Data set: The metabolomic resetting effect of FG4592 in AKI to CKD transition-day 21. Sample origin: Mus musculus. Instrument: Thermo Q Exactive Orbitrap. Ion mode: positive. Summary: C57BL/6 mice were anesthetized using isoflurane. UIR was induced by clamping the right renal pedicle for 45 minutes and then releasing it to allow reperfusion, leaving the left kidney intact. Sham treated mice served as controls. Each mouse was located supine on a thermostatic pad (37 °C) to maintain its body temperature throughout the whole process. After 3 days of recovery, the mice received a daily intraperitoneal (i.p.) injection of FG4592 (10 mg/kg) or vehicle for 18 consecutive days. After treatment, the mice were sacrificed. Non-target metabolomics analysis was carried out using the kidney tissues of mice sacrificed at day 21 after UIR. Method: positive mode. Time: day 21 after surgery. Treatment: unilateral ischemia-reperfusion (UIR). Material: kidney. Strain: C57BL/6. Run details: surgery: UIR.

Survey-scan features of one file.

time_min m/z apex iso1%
7.53 211.1 2.7e5 -
7.53 157.0 2.7e5 -
7.53 850.5 2.6e5 -
7.56 160.1 6.8e5 -
7.56 268.2 2.9e5 -
7.56 350.2 2.4e5 -
7.58 171.1 2.1e6 10
7.58 378.1 1.8e6 -
7.58 114.1 8.7e5 -
7.58 272.2 7.8e5 -
7.58 191.1 3.7e5 -
7.58 164.1 2.3e5 -
7.61 174.0 2.2e6 6
7.61 114.1 4.5e5 -
7.61 99.5 3.9e5 -
7.61 224.0 3.5e5 -
7.61 133.1 3.3e5 -
7.61 100.1 2.8e5 -
7.61 141.1 2.2e5 -
7.61 110.5 2.1e5 -
7.63 263.1 1.1e6 -
7.63 147.0 1.0e6 -
7.63 134.1 9.2e5 -
7.63 128.1 9.1e5 -
7.63 167.0 7.3e5 -
7.63 144.1 5.7e5 -
7.63 114.1 4.5e5 -
7.63 222.1 4.2e5 -
7.63 278.2 3.4e5 -
7.63 206.1 2.9e5 25
7.63 285.1 2.1e5 -
7.63 280.2 2.0e5 -
7.63 182.1 2.0e5 -
7.66 174.1 3.1e5 -
7.69 128.1 9.0e5 -
7.69 237.2 3.0e5 -
7.69 187.1 2.7e5 -
7.69 128.1 2.5e5 -
7.69 141.1 2.4e5 -
7.69 169.1 2.0e5 -
7.71 289.2 2.2e6 -
7.71 171.1 2.0e6 -
7.71 190.0 1.8e6 -
7.71 123.1 1.3e6 -
7.71 136.1 7.2e5 -
7.71 127.1 6.3e5 -
7.71 172.0 4.8e5 -
7.71 138.1 4.1e5 -
7.71 99.5 3.7e5 -
7.71 245.2 3.7e5 -
7.71 171.1 2.6e5 -
7.71 264.1 2.5e5 -
7.71 157.0 2.3e5 -
7.71 117.1 2.1e5 -
7.71 154.0 2.0e5 -
7.73 144.2 5.0e5 15
7.73 111.1 4.6e5 -
7.73 340.3 2.4e5 -
7.73 99.1 2.1e5 -
7.76 188.1 2.8e6 9
7.76 113.0 1.7e6 -
7.76 432.3 1.1e6 -
7.76 194.1 6.9e5 -
7.76 169.1 3.9e5 -
7.76 292.2 3.8e5 20
7.76 292.4 3.3e5 23
7.76 281.2 3.2e5 -
7.76 141.1 2.7e5 -
7.76 185.1 2.6e5 -
7.76 328.2 2.1e5 -
7.79 171.1 1.8e6 -
7.79 160.1 1.2e6 -
7.79 127.1 6.6e5 -
7.79 312.2 2.5e5 -
7.79 267.2 2.4e5 -
7.81 123.1 1.2e6 -
7.81 127.0 9.9e5 -
7.81 224.1 7.2e5 -
7.81 144.1 5.2e5 -
7.81 188.1 2.9e5 -
7.81 126.1 2.9e5 -
7.81 191.1 2.2e5 -
7.84 171.1 1.9e6 11
7.84 113.0 1.3e6 -
7.84 162.1 5.4e5 20
7.84 196.0 3.9e5 -
7.84 221.1 3.9e5 -
7.84 169.1 2.1e5 -
7.86 205.1 2.2e6 13
7.86 171.1 1.9e6 11
7.86 90.5 7.1e5 -
7.86 127.1 6.6e5 -
7.86 126.1 6.3e5 -
7.86 146.1 3.9e5 18
7.86 152.1 2.4e5 -
7.86 275.1 2.1e5 -
7.89 128.1 8.3e5 -
7.89 223.1 5.1e5 -
7.89 199.1 4.8e5 -
7.89 350.0 4.3e5 -
7.89 375.1 3.4e5 -
7.89 123.0 3.1e5 -
7.89 699.4 3.1e5 -
7.89 234.1 3.0e5 22
7.89 237.2 2.5e5 -
7.89 84.1 2.2e5 -
7.91 132.1 3.9e6 -
7.91 102.1 1.7e6 7
7.91 102.1 7.9e5 14
7.91 114.1 7.8e5 -
7.91 199.2 5.4e5 -
7.91 134.1 4.4e5 -
7.91 199.1 4.4e5 -
7.91 99.5 4.0e5 -
7.91 99.1 2.3e5 -
7.94 226.1 3.1e6 14
7.94 102.1 1.8e6 6
7.94 138.1 3.5e5 -
7.94 81.5 2.3e5 -
7.96 416.2 1.8e6 -
7.96 177.1 6.9e5 -
7.96 199.2 4.4e5 -
7.96 252.1 4.1e5 -
7.96 219.1 2.7e5 -
7.96 202.1 2.7e5 -
7.96 157.0 2.7e5 -
7.96 134.1 2.4e5 -
7.96 313.1 2.4e5 -
7.99 438.2 1.4e6 -
7.99 243.1 4.6e5 -
7.99 138.1 3.8e5 -
7.99 146.1 3.5e5 -
7.99 119.1 2.6e5 -
7.99 297.1 2.3e5 -
7.99 102.5 2.1e5 -
8.02 127.0 1.0e6 -
8.02 132.1 4.3e5 -
8.02 171.1 3.6e5 -
8.02 881.5 2.7e5 -
8.02 991.6 2.4e5 -
8.04 123.1 1.2e6 -
8.04 133.1 2.7e5 -
8.04 141.1 2.7e5 -
8.04 933.3 2.3e5 -
8.04 991.9 2.3e5 -
8.04 933.6 2.0e5 -
8.07 235.2 1.3e6 -
8.07 167.0 9.4e5 20
8.07 139.0 8.9e5 -
8.07 258.1 7.7e5 -
8.07 114.1 4.6e5 -
8.07 151.1 3.8e5 -
8.07 881.6 3.5e5 -
8.07 171.1 2.7e5 -
8.07 152.1 2.4e5 -
8.07 933.5 2.0e5 -
8.09 137.0 3.1e6 -
8.09 144.1 9.5e5 -
8.09 128.1 8.8e5 -
8.09 128.1 2.9e5 -
8.09 110.5 2.4e5 -
8.12 123.1 1.3e6 -
8.12 224.1 8.1e5 12
8.12 194.1 5.9e5 -
8.12 120.1 5.2e5 -
8.12 151.1 4.9e5 -
8.12 473.5 3.9e5 -
8.12 249.1 3.1e5 -
8.12 183.1 2.3e5 -
8.12 835.3 2.1e5 -
8.14 111.1 2.2e6 8
8.14 221.1 5.5e5 -
8.14 238.1 4.9e5 -
8.14 129.1 4.2e5 -
8.14 133.1 2.4e5 -
8.14 163.0 2.2e5 -
8.17 205.1 2.2e6 13
8.17 153.0 6.7e5 -
8.17 120.1 5.9e5 -
8.17 141.1 2.8e5 -
8.17 187.1 2.7e5 -
8.17 881.5 2.0e5 -
8.20 113.0 1.4e6 -
8.20 316.2 5.9e5 -
8.22 288.2 4.0e6 -
8.22 172.1 1.9e6 6
8.22 116.1 1.7e6 -
8.22 170.1 1.7e6 -
8.22 210.1 1.2e6 25
8.22 188.1 9.3e5 -
8.22 142.1 6.4e5 -
8.22 233.2 3.8e5 -
8.22 84.1 3.4e5 -
8.22 240.2 3.2e5 -
8.22 294.0 2.8e5 -
8.22 141.1 2.6e5 -
8.22 110.5 2.5e5 -
8.22 153.1 2.2e5 -
8.22 122.1 2.0e5 -
8.25 102.0 2.2e6 -
8.25 111.0 2.1e6 -
8.25 139.0 9.2e5 -
8.25 144.1 6.0e5 -
8.25 151.1 4.8e5 19
8.25 133.1 2.6e5 -
8.25 125.1 2.1e5 -
8.27 167.0 1.1e6 -
8.27 260.2 7.1e5 -
8.27 129.1 3.7e5 -
8.27 295.9 2.5e5 -
8.27 191.1 2.1e5 -
8.30 332.9 8.5e5 -
8.30 144.1 8.0e5 -
8.30 333.2 5.7e5 -
8.32 102.1 1.8e6 -
8.32 146.1 7.2e5 -
8.32 224.1 6.8e5 21
8.32 224.1 4.7e5 21
8.32 192.1 4.4e5 -
8.32 187.1 2.9e5 -
8.32 881.7 2.8e5 -
8.32 237.2 2.7e5 -
8.32 133.1 2.5e5 -
8.32 99.1 2.1e5 -
8.32 154.1 2.0e5 -
8.35 171.1 2.1e6 10
8.35 136.1 7.2e5 -
8.35 195.1 7.0e5 -
8.35 199.2 4.8e5 -
8.35 182.1 3.1e5 -
8.35 176.1 2.2e5 -
8.37 137.0 2.8e6 14
8.37 195.1 6.6e5 -
8.37 191.0 2.2e5 -
8.37 178.1 2.0e5 -
8.37 100.1 2.0e5 -
8.40 127.0 9.8e5 -
8.40 146.1 3.6e5 -
8.40 110.5 2.6e5 -
8.42 155.0 2.3e6 -
8.42 211.1 8.7e5 -
8.42 183.0 7.1e5 -
8.48 88.1 4.3e5 -
8.48 111.1 4.2e5 -
8.48 119.1 2.7e5 -
8.48 206.1 2.6e5 -
8.50 132.1 3.7e6 -
8.50 301.1 1.1e6 -
8.50 166.1 1.0e6 -
8.50 174.1 3.2e5 -
8.50 216.1 2.8e5 -
8.50 216.1 2.2e5 -
8.50 149.1 2.0e5 -
8.53 357.2 2.4e6 -
8.53 357.7 9.0e5 -
8.53 128.1 8.5e5 -
8.53 224.1 7.8e5 -
8.53 127.1 6.7e5 -
8.53 105.0 5.8e5 -
8.53 171.1 3.5e5 -
8.53 129.1 3.5e5 -
8.53 146.1 2.7e5 -
8.53 169.1 2.2e5 -
8.55 205.1 2.1e6 -
8.55 102.1 1.8e6 -
8.55 123.1 1.2e6 -
8.55 713.4 1.1e6 38
8.55 127.0 9.5e5 -
8.55 138.1 3.5e5 -
8.55 110.5 3.2e5 -
8.55 237.2 2.4e5 -
8.58 171.1 2.1e6 -
8.58 204.1 9.7e5 -
8.58 144.1 8.4e5 -
8.58 144.1 5.5e5 -
8.58 141.1 3.2e5 -
8.58 191.1 2.4e5 -
8.61 194.1 7.8e5 18
8.61 114.1 7.7e5 -
8.61 120.1 6.3e5 -
8.61 90.5 4.2e5 -
8.61 146.1 3.1e5 -
8.61 154.0 2.9e5 -
8.61 99.1 2.0e5 -
8.63 114.1 5.2e5 -
8.63 110.5 2.5e5 -
8.63 110.1 2.4e5 -
8.63 160.1 2.4e5 -
8.63 168.1 2.0e5 -
8.66 316.2 1.6e6 17
8.66 238.1 9.6e5 -
8.66 146.1 3.7e5 -
8.66 187.1 2.8e5 -
8.68 102.1 1.9e6 -
8.68 158.1 1.1e6 -
8.68 260.2 7.0e5 -
8.68 171.1 3.4e5 -
8.68 125.1 2.1e5 -
8.71 204.1 1.8e6 19
8.71 113.0 1.7e6 -
8.71 705.1 2.7e5 -
8.71 237.2 2.3e5 -
8.73 306.2 1.5e6 -
8.73 186.1 8.2e5 -
8.73 211.1 6.0e5 -
8.73 214.0 5.0e5 -
8.73 226.1 4.5e5 -
8.73 154.1 2.0e5 -
8.76 336.2 1.7e6 -
8.76 99.5 2.1e5 -
8.78 233.1 4.1e6 13
8.78 172.1 1.3e6 10
8.78 128.1 9.9e5 -
8.78 120.1 8.0e5 -
8.78 107.1 4.9e5 -
8.78 270.1 3.1e5 -
8.78 100.1 2.7e5 -
8.78 140.0 2.2e5 -
8.78 91.1 2.1e5 -
8.81 123.1 1.2e6 -
8.81 144.1 9.5e5 -
8.81 217.2 2.7e5 -
8.81 155.1 2.1e5 -
8.81 769.3 2.1e5 -
8.83 132.1 3.7e6 7
8.83 166.1 1.3e6 -
8.83 172.1 1.1e6 12
8.83 104.1 9.8e5 -
8.83 128.1 8.8e5 -
8.83 136.1 8.5e5 -
8.83 143.1 3.8e5 -
8.83 651.1 2.3e5 -
8.83 191.1 2.2e5 -
8.86 301.1 9.2e5 -
8.86 151.1 5.0e5 -
8.86 174.1 3.9e5 -
8.86 141.1 3.5e5 -
8.86 110.5 2.8e5 -
8.89 138.1 3.6e5 -
8.89 237.2 2.6e5 -
8.91 166.0 5.4e5 -
8.91 169.1 2.0e5 -
8.91 754.9 2.0e5 -
8.91 137.1 2.0e5 -
8.94 111.1 3.8e5 -
8.94 101.1 3.6e5 -
8.94 141.1 2.8e5 -
8.94 705.0 2.6e5 -
8.94 814.2 2.2e5 -
8.96 204.1 1.1e6 -
8.96 128.1 9.3e5 -
8.96 194.1 5.6e5 18
8.96 199.2 5.1e5 -
8.96 214.0 3.4e5 -
8.96 187.1 3.0e5 -
8.96 208.1 2.8e5 -
8.96 216.0 2.4e5 -
8.99 182.2 2.3e6 -
8.99 112.0 3.3e5 -
9.01 430.2 4.0e6 -
9.01 132.1 3.4e6 -
9.01 123.1 1.3e6 -
9.01 174.2 9.5e5 8
9.01 90.5 4.7e5 -
9.01 239.1 3.6e5 -
9.01 191.1 2.3e5 -
9.04 301.1 1.0e6 17
9.04 391.3 7.4e5 -
9.04 224.1 6.8e5 -
9.04 130.2 6.7e5 -
9.04 230.1 5.5e5 -
9.04 535.3 3.8e5 -
9.04 769.2 2.5e5 -
9.04 99.5 2.4e5 -
9.04 746.3 2.2e5 -
9.04 755.1 2.1e5 -
9.04 99.1 2.1e5 -
9.06 132.1 3.2e6 -
9.06 171.1 2.1e6 -
9.06 174.1 8.8e5 9
9.06 136.1 8.7e5 -
9.06 199.2 4.8e5 -
9.06 112.0 3.7e5 -
9.06 830.5 2.3e5 -
9.06 154.1 2.2e5 -
9.09 139.0 6.5e5 -
9.09 144.1 6.3e5 -
9.09 220.1 3.7e5 -
9.09 128.1 3.3e5 -
9.09 136.1 2.9e5 -
9.11 238.1 2.7e6 -
9.11 166.1 1.2e6 -
9.11 120.1 1.1e6 -
9.11 107.1 5.4e5 -
9.11 192.1 5.0e5 22
9.11 245.1 3.0e5 -
9.11 174.1 2.8e5 -
9.11 109.1 2.3e5 -
9.11 125.1 2.1e5 -
9.11 169.1 2.0e5 -
